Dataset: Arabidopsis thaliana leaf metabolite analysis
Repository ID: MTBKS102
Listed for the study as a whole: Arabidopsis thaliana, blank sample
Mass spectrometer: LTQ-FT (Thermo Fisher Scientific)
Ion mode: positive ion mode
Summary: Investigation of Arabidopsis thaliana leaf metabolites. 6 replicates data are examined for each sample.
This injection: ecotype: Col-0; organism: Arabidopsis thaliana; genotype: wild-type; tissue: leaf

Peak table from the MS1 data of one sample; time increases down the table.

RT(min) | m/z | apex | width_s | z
6.65 | 380.032 | 2.4e4 | 39 | -
6.69 | 249.206 | 2.4e4 | 12 | -
6.75 | 1141.657 | 1.2e4 | 16 | -
6.75 | 321.962 | 1.1e4 | 25 | -
6.79 | 249.206 | 1.9e4 | 6 | -
6.82 | 378.039 | 1.1e4 | 11 | -
6.88 | 441.019 | 1.5e4 | 8 | -
6.90 | 306.997 | 1.3e4 | 11 | -
6.90 | 1126.686 | 6.2e3 | 11 | -
6.92 | 311.997 | 4.1e3 | 10 | -
6.95 | 249.206 | 2.4e4 | 14 | -
6.95 | 311.995 | 1.8e4 | 18 | -
6.99 | 378.027 | 5.2e3 | 12 | -
7.01 | 1120.729 | 7.0e3 | 7 | -
7.04 | 609.264 | 9.0e3 | 37 | -
7.04 | 1123.623 | 5.8e3 | 9 | -
7.06 | 249.206 | 2.2e4 | 10 | -
7.07 | 235.182 | 2.4e4 | 8 | -
7.08 | 236.184 | 2.4e4 | 7 | -
7.08 | 811.920 | 1.3e4 | 27 | -
7.13 | 249.206 | 2.3e4 | 7 | -
7.15 | 611.287 | 7.7e3 | 10 | -
7.18 | 1120.730 | 9.1e3 | 7 | -
7.21 | 249.206 | 2.6e4 | 16 | -
7.22 | 1124.628 | 5.5e3 | 9 | -
7.24 | 810.888 | 6.7e3 | 42 | -
7.24 | 309.993 | 6.1e3 | 16 | -
7.25 | 306.997 | 1.3e4 | 30 | -
7.27 | 311.995 | 1.8e4 | 16 | -
7.31 | 236.185 | 7.6e3 | 14 | -
7.33 | 1146.753 | 9.3e3 | 19 | -
7.38 | 441.019 | 1.2e4 | 13 | -
7.39 | 376.042 | 1.1e4 | 16 | -
7.39 | 1120.728 | 8.6e3 | 8 | -
7.39 | 309.004 | 7.9e3 | 19 | -
7.39 | 311.997 | 4.1e3 | 9 | -
7.45 | 1126.690 | 6.8e3 | 9 | -
7.49 | 609.264 | 7.3e3 | 33 | -
7.52 | 311.001 | 9.6e3 | 14 | -
7.53 | 271.188 | 8.7e3 | 10 | -
7.55 | 378.039 | 9.3e3 | 13 | -
7.56 | 236.184 | 1.5e4 | 4 | -
7.56 | 810.386 | 8.7e3 | 37 | -
7.59 | 249.206 | 2.4e4 | 16 | -
7.59 | 236.184 | 2.1e4 | 5 | -
7.61 | 610.293 | 6.1e3 | 6 | -
7.65 | 348.024 | 6.9e3 | 7 | -
7.70 | 321.962 | 1.1e4 | 13 | -
7.70 | 1124.626 | 5.9e3 | 18 | -
7.73 | 306.997 | 1.1e4 | 15 | -
7.73 | 309.993 | 6.0e3 | 10 | -
7.78 | 311.995 | 1.9e4 | 34 | -
7.79 | 1101.645 | 5.4e3 | 7 | -
7.84 | 309.004 | 8.6e3 | 16 | -
7.84 | 1120.730 | 5.9e3 | 13 | -
7.90 | 309.999 | 3.5e4 | 5 | 1
7.90 | 1123.623 | 7.9e3 | 8 | -
7.92 | 249.206 | 2.6e4 | 14 | -
7.92 | 810.386 | 6.7e3 | 101 | -
7.95 | 271.188 | 9.0e3 | 24 | -
7.96 | 309.993 | 7.2e3 | 10 | -
8.01 | 1101.646 | 4.6e3 | 6 | -
8.02 | 609.264 | 6.3e3 | 36 | -
8.07 | 1147.756 | 6.1e3 | 7 | -
8.09 | 249.206 | 2.5e4 | 32 | -
8.12 | 1146.754 | 6.9e3 | 25 | -
8.16 | 1120.729 | 7.4e3 | 17 | -
8.19 | 308.001 | 3.7e4 | 6 | -
8.19 | 953.425 | 8.6e3 | 7 | -
8.21 | 610.295 | 4.8e3 | 8 | -
8.30 | 1141.657 | 9.7e3 | 30 | -
8.33 | 1124.627 | 9.3e3 | 11 | -
8.33 | 1120.728 | 6.7e3 | 12 | -
8.35 | 236.184 | 1.8e4 | 3 | -
8.35 | 424.107 | 4.9e3 | 12 | -
8.38 | 249.207 | 1.9e4 | 6 | -
8.40 | 309.004 | 8.5e3 | 32 | -
8.41 | 271.188 | 9.9e3 | 13 | -
8.43 | 1126.688 | 7.6e3 | 22 | -
8.46 | 307.996 | 5.2e3 | 12 | -
8.49 | 249.207 | 1.5e4 | 5 | -
8.49 | 611.287 | 8.0e3 | 19 | -
8.52 | 236.184 | 1.8e4 | 47 | -
8.57 | 271.188 | 7.5e3 | 7 | -
8.58 | 424.107 | 7.2e3 | 19 | -
8.60 | 376.042 | 8.6e3 | 15 | -
8.61 | 1124.625 | 5.9e3 | 4 | -
8.63 | 271.188 | 1.2e4 | 21 | -
8.66 | 249.207 | 1.3e4 | 9 | -
8.67 | 810.887 | 6.5e3 | 54 | -
8.70 | 1146.758 | 4.8e3 | 4 | -
8.75 | 611.287 | 6.2e3 | 22 | -
8.75 | 376.031 | 5.4e3 | 18 | -
8.80 | 540.947 | 8.1e3 | 9 | -
8.81 | 249.207 | 1.4e4 | 5 | -
8.81 | 311.996 | 1.2e4 | 11 | -
8.81 | 425.105 | 6.4e3 | 16 | -
8.89 | 376.042 | 1.1e4 | 12 | -
8.97 | 310.000 | 1.1e4 | 7 | -
8.97 | 307.996 | 5.3e3 | 9 | -
9.00 | 311.001 | 9.9e3 | 13 | -
9.01 | 540.612 | 7.4e3 | 4 | -
9.01 | 1146.756 | 7.1e3 | 6 | -
9.08 | 1140.654 | 2.8e4 | 36 | -
9.08 | 609.264 | 7.1e3 | 46 | -
9.08 | 810.887 | 5.4e3 | 9 | -
9.14 | 424.107 | 9.6e3 | 6 | -
9.17 | 1141.657 | 8.4e3 | 39 | -
9.17 | 1120.729 | 7.6e3 | 31 | -
9.25 | 378.038 | 8.4e3 | 9 | -
9.26 | 236.184 | 1.7e4 | 7 | -
9.28 | 271.188 | 1.0e4 | 20 | -
9.31 | 311.001 | 9.0e3 | 13 | -
9.34 | 1146.754 | 8.7e3 | 5 | -
9.34 | 1124.625 | 5.5e3 | 18 | -
9.37 | 1125.684 | 3.1e4 | 97 | -
9.37 | 611.287 | 8.2e3 | 8 | -
9.39 | 249.206 | 1.8e4 | 16 | -
9.39 | 425.105 | 1.3e4 | 31 | -
9.40 | 810.888 | 5.6e3 | 17 | -
9.43 | 1126.688 | 9.9e3 | 29 | -
9.46 | 236.184 | 2.0e4 | 18 | -
9.48 | 271.188 | 9.8e3 | 29 | -
9.48 | 1146.755 | 9.4e3 | 6 | -
9.48 | 358.092 | 5.9e3 | 6 | -
9.49 | 476.002 | 2.8e4 | 12 | -
9.49 | 1028.939 | 2.2e4 | 6 | -
9.52 | 897.086 | 3.4e4 | 9 | -
9.52 | 1118.722 | 2.9e4 | 193 | -
9.52 | 358.102 | 2.2e4 | 6 | -
9.52 | 380.081 | 1.6e4 | 5 | -
9.52 | 947.053 | 9.3e3 | 10 | -
9.54 | 817.128 | 2.7e4 | 7 | -
9.54 | 928.015 | 1.9e4 | 9 | 1
9.54 | 502.116 | 1.7e4 | 12 | -
9.56 | 875.104 | 3.6e4 | 8 | -
9.56 | 861.150 | 3.4e4 | 11 | -
9.56 | 899.063 | 2.1e4 | 9 | -
9.56 | 951.007 | 1.9e4 | 12 | -
9.56 | 491.975 | 1.9e4 | 14 | -
9.56 | 396.055 | 1.3e4 | 9 | -
9.56 | 460.025 | 1.0e4 | 16 | -
9.57 | 1047.333 | 2.9e4 | 9 | -
9.57 | 946.050 | 2.9e4 | 9 | -
9.57 | 1029.441 | 2.1e4 | 11 | -
9.57 | 517.029 | 1.9e4 | 14 | -
9.57 | 913.067 | 1.6e4 | 8 | -
9.57 | 309.004 | 1.0e4 | 19 | -
9.57 | 438.046 | 7.5e3 | 6 | -
9.59 | 930.078 | 3.1e4 | 11 | -
9.59 | 377.041 | 1.5e4 | 53 | -
9.62 | 311.995 | 2.1e4 | 29 | -
9.63 | 249.206 | 1.8e4 | 10 | -
9.63 | 482.019 | 1.0e4 | 5 | -
9.65 | 668.029 | 1.3e4 | 6 | -
9.65 | 424.093 | 7.9e3 | 12 | -
9.65 | 1123.623 | 5.8e3 | 5 | -
9.69 | 460.037 | 2.0e4 | 4 | -
9.72 | 425.105 | 1.4e4 | 8 | -
9.72 | 1146.755 | 9.2e3 | 5 | -
9.72 | 1120.728 | 8.7e3 | 8 | -
9.78 | 380.032 | 2.4e4 | 35 | -
9.78 | 379.038 | 1.7e4 | 16 | -
9.80 | 609.263 | 5.8e3 | 9 | -
9.80 | 1101.642 | 5.8e3 | 8 | -
9.81 | 249.206 | 1.8e4 | 11 | -
9.81 | 953.439 | 1.3e4 | 5 | -
9.83 | 423.008 | 1.5e4 | 18 | -
9.86 | 230.990 | 1.6e4 | 16 | -
9.88 | 215.016 | 1.8e4 | 6 | -
9.89 | 311.995 | 1.8e4 | 16 | -
9.92 | 407.030 | 1.6e4 | 18 | -
9.94 | 376.042 | 1.3e4 | 76 | -
9.95 | 811.920 | 1.4e4 | 27 | -
9.95 | 429.025 | 8.9e3 | 8 | -
9.97 | 424.093 | 6.9e3 | 34 | -
9.98 | 210.061 | 2.6e4 | 10 | -
9.98 | 1101.642 | 6.4e3 | 6 | -
10.00 | 404.035 | 3.8e4 | 11 | -
10.00 | 540.612 | 2.7e4 | 15 | -
10.01 | 407.043 | 1.9e4 | 14 | -
10.01 | 599.057 | 1.3e4 | 12 | -
10.03 | 215.016 | 1.8e4 | 9 | -
10.04 | 859.975 | 1.0e4 | 7 | -
10.07 | 540.947 | 2.6e4 | 12 | -
10.09 | 249.206 | 2.0e4 | 33 | -
10.11 | 424.106 | 1.8e4 | 29 | -
10.11 | 615.046 | 8.5e3 | 9 | -
10.14 | 332.134 | 2.2e4 | 8 | -
10.29 | 1139.651 | 1.7e4 | 18 | 1
10.31 | 1123.623 | 6.7e3 | 14 | -
10.32 | 235.182 | 1.8e4 | 6 | -
10.38 | 810.387 | 7.2e3 | 22 | 2
10.40 | 1124.627 | 7.7e3 | 9 | -
10.43 | 552.051 | 8.5e3 | 12 | -
10.46 | 378.039 | 8.0e3 | 11 | -
10.55 | 236.184 | 1.9e4 | 15 | -
10.57 | 611.288 | 8.8e3 | 42 | -
10.58 | 810.385 | 5.9e3 | 6 | -
10.60 | 409.024 | 5.0e3 | 7 | -
